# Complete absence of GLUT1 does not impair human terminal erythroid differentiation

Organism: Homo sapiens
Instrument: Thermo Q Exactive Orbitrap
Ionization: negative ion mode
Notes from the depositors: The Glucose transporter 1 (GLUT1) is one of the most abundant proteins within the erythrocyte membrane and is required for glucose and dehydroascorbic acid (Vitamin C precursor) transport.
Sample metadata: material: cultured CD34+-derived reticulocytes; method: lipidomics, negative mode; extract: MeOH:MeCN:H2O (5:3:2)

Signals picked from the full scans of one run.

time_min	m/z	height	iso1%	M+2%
2.09	601.3387	2.6e4	-	-
2.09	691.2175	2.5e4	-	-
2.09	541.3436	1.9e4	-	-
2.09	144.0443	1.3e4	-	-
2.10	333.1558	1.6e5	-	-
2.10	392.1574	1.5e5	17	-
2.10	365.1376	1.1e5	19	36
2.10	375.1664	1.0e5	-	-
2.10	220.1464	7.7e4	-	-
2.10	761.3912	7.4e4	60	-
2.10	311.1498	3.3e4	-	-
2.10	548.2631	2.9e4	-	-
2.10	655.3852	2.6e4	-	-
2.10	317.1609	2.1e4	-	-
2.10	147.0552	1.3e4	-	-
2.10	177.0912	1.3e4	-	-
2.11	333.2436	1.5e5	25	-
2.11	567.2966	1.3e5	35	-
2.11	283.2279	8.5e4	-	-
2.11	274.1345	6.4e4	-	-
2.11	352.1161	5.6e4	-	-
2.11	675.1868	2.6e4	-	-
2.11	589.3389	2.1e4	-	-
2.11	206.0935	1.8e4	-	-
2.11	222.9518	1.4e4	-	-
2.11	157.0608	1.4e4	-	-
2.11	208.1086	1.3e4	-	-
2.11	315.0756	9.3e3	-	-
2.12	549.3224	5.3e4	29	-
2.12	349.2383	1.7e4	-	-
2.12	229.1083	1.2e4	-	-
2.12	397.2497	1.1e4	-	-
2.13	341.2697	4.2e4	-	-
2.13	555.3328	2.2e4	-	-
2.13	378.1567	2.0e4	-	-
2.13	195.8546	1.7e4	-	-
2.14	367.2156	6.2e4	-	-
2.14	343.1699	3.5e4	-	-
2.14	284.2312	1.7e4	-	-
2.14	632.1723	1.7e4	-	-
